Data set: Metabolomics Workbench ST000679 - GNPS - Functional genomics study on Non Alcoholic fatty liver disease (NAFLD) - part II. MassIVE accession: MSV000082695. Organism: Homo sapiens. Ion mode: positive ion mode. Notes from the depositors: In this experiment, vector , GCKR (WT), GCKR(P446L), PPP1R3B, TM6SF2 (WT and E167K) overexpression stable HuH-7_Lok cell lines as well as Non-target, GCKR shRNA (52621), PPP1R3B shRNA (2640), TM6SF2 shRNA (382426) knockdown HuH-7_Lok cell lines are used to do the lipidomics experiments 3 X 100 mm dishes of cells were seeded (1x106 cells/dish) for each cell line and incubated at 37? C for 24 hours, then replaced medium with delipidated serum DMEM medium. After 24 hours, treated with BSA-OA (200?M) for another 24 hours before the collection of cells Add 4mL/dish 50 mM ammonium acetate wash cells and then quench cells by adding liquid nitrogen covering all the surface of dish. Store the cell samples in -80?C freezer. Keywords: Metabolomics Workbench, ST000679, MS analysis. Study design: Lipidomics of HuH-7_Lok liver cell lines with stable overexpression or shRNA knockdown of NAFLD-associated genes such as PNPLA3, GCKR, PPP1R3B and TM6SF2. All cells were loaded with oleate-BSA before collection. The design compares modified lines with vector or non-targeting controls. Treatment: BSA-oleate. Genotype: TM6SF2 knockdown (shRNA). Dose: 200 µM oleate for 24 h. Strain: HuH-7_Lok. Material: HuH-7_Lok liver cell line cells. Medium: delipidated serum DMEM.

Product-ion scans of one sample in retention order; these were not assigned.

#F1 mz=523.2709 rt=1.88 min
59.063 -> 16
104.107 -> 7
105.109 -> 3
125.001 -> 2
184.072 -> 42
185.076 -> 11
340.297 -> 2
465.400 -> 2
505.345 -> 20
523.270 -> 100

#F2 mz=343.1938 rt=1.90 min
59.063 -> 3
121.072 -> 5
129.067 -> 7
163.074 -> 5
176.093 -> 4
179.085 -> 5
207.079 -> 11
223.110 -> 8
263.145 -> 5
301.140 -> 12
302.145 -> 63
325.161 -> 9
326.299 -> 5
343.191 -> 100

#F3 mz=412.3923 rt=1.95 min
59.063 -> 39
100.114 -> 2
183.102 -> 2
228.195 -> 1
352.219 -> 1
354.337 -> 2
377.301 -> 1
412.389 -> 100

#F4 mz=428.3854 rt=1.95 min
59.063 -> 18
88.113 -> 4
102.126 -> 3
146.025 -> 5
271.155 -> 11
293.181 -> 5
294.185 -> 18
309.274 -> 15
368.215 -> 11
369.303 -> 4
383.334 -> 5
411.313 -> 12
411.373 -> 3
428.382 -> 100

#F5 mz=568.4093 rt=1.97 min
184.072 -> 11
492.345 -> 6
510.355 -> 100
568.405 -> 18

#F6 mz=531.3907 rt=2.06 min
119.085 -> 100
122.071 -> 13
123.073 -> 4
133.064 -> 19
235.148 -> 6
243.100 -> 3
263.126 -> 12
307.118 -> 8
397.202 -> 15
409.293 -> 4
410.293 -> 16
411.180 -> 14

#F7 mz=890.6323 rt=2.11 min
360.361 -> 100
591.530 -> 4

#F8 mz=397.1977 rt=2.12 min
119.086 -> 79
134.101 -> 10
135.077 -> 15
171.115 -> 8
263.134 -> 20
270.232 -> 10
335.282 -> 14
335.298 -> 15
338.966 -> 14
352.322 -> 100
379.297 -> 21
380.277 -> 12
380.298 -> 16
380.352 -> 12

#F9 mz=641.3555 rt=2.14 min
59.063 -> 2
111.091 -> 48
301.144 -> 2
313.210 -> 2
363.256 -> 2
500.335 -> 3
531.271 -> 4
565.483 -> 2
565.506 -> 1
581.202 -> 1
581.288 -> 2
624.277 -> 2
641.360 -> 100

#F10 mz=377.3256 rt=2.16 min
89.062 -> 9
133.083 -> 9
147.021 -> 10
177.112 -> 6
195.121 -> 51
217.047 -> 17
235.060 -> 19
256.963 -> 100
261.039 -> 18
295.200 -> 7
317.022 -> 5
321.032 -> 38
359.202 -> 5
377.321 -> 58

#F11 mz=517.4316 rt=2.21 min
59.064 -> 19
122.071 -> 11
239.085 -> 6
239.156 -> 5
295.186 -> 2
396.295 -> 8
397.173 -> 4
397.238 -> 6
437.201 -> 4
457.172 -> 7
457.248 -> 5
458.285 -> 3
459.346 -> 6
517.438 -> 100

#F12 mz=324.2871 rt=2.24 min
149.023 -> 100
149.043 -> 13
191.179 -> 5
205.085 -> 41
223.104 -> 10
279.088 -> 7
279.156 -> 79
279.179 -> 4
282.189 -> 17
289.155 -> 4
289.170 -> 11
289.202 -> 5
307.187 -> 12
307.257 -> 15

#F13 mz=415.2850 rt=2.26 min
119.085 -> 4
295.194 -> 100
296.196 -> 3
312.274 -> 5
313.207 -> 3
355.216 -> 26
415.285 -> 71

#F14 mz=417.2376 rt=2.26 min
279.217 -> 9
295.195 -> 11
296.195 -> 9
297.199 -> 31
299.190 -> 5
353.323 -> 17
356.220 -> 6
356.248 -> 5
357.210 -> 11
357.228 -> 14
371.330 -> 5
381.320 -> 8
399.327 -> 28
417.238 -> 100

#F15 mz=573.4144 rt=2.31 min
217.056 -> 1
261.040 -> 3
295.187 -> 1
317.186 -> 4
368.326 -> 1
453.182 -> 18
453.230 -> 1
453.256 -> 1
471.206 -> 1
513.107 -> 2
513.226 -> 3
514.302 -> 1
555.370 -> 1
573.413 -> 100

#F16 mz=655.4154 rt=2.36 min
59.062 -> 28
301.135 -> 69
301.151 -> 35
301.199 -> 23
349.204 -> 52
377.132 -> 37
377.238 -> 17
377.262 -> 44
377.280 -> 33
579.502 -> 100
579.525 -> 90
597.522 -> 55
597.545 -> 21
637.368 -> 19

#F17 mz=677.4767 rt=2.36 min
184.075 -> 1
301.149 -> 1
351.213 -> 1
351.234 -> 1
371.214 -> 1
399.192 -> 1
399.317 -> 1
536.413 -> 1
617.194 -> 1
617.353 -> 1
619.330 -> 1
677.480 -> 100

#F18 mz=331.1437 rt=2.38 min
91.054 -> 14
92.056 -> 9
149.024 -> 22
150.026 -> 15
205.096 -> 13
206.090 -> 17
220.123 -> 53
235.148 -> 66
236.120 -> 13
237.162 -> 12
313.148 -> 8
313.326 -> 10
314.148 -> 39
331.146 -> 100

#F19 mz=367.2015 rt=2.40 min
88.113 -> 84
89.116 -> 29
307.203 -> 3
322.313 -> 9
325.191 -> 3
349.309 -> 3
367.203 -> 100

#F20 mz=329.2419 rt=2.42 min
59.062 -> 5
95.086 -> 4
98.984 -> 25
174.991 -> 14
176.983 -> 7
250.999 -> 9
252.998 -> 19
255.125 -> 14
293.308 -> 4
311.175 -> 3
311.313 -> 41
312.221 -> 4
312.293 -> 18
329.241 -> 100

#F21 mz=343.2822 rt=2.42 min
105.068 -> 6
163.074 -> 11
179.088 -> 6
207.083 -> 6
223.103 -> 3
251.234 -> 3
301.140 -> 16
301.185 -> 4
302.144 -> 100
325.163 -> 7
325.224 -> 7
325.264 -> 6
343.280 -> 6

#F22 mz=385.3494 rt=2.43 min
59.062 -> 14
95.083 -> 2
133.104 -> 3
145.100 -> 6
161.134 -> 2
173.126 -> 2
303.143 -> 7
324.323 -> 11
325.201 -> 20
326.203 -> 4
341.130 -> 2
368.302 -> 4
368.372 -> 3
385.344 -> 100

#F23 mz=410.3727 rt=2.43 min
59.062 -> 26
132.138 -> 32
205.089 -> 4
322.306 -> 7
327.229 -> 9
328.225 -> 41
333.225 -> 9
351.240 -> 12
352.316 -> 7
392.320 -> 18
393.382 -> 19
410.376 -> 100

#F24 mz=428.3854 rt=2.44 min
59.063 -> 26
88.114 -> 5
123.116 -> 4
308.241 -> 6
327.232 -> 24
346.213 -> 10
368.214 -> 4
375.322 -> 5
384.189 -> 5
384.229 -> 4
387.242 -> 10
411.179 -> 13
411.343 -> 6
428.379 -> 100

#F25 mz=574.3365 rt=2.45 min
149.022 -> 41
205.084 -> 31
279.157 -> 100
296.189 -> 4

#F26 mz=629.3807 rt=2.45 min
301.144 -> 7
345.212 -> 14
346.213 -> 14
347.221 -> 11
351.094 -> 13
351.224 -> 100
415.253 -> 5
416.254 -> 11
569.176 -> 11
569.273 -> 6
612.334 -> 15
612.476 -> 23
612.505 -> 8
627.496 -> 4

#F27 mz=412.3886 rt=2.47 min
59.063 -> 20
88.120 -> 2
227.134 -> 3
311.253 -> 8
311.299 -> 2
327.226 -> 5
352.232 -> 7
371.158 -> 9
376.318 -> 65
412.390 -> 100

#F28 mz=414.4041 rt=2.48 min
59.062 -> 35
88.111 -> 22
271.153 -> 25
301.143 -> 33
302.147 -> 21
354.226 -> 17
356.327 -> 13
373.149 -> 12
376.319 -> 54
378.324 -> 12
378.924 -> 11
396.284 -> 13
397.303 -> 28
414.400 -> 100

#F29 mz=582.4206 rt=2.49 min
184.074 -> 8
300.290 -> 88
506.353 -> 5
524.371 -> 100
582.421 -> 33

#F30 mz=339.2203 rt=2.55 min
59.062 -> 6
158.993 -> 3
227.079 -> 5
256.965 -> 4
321.209 -> 100
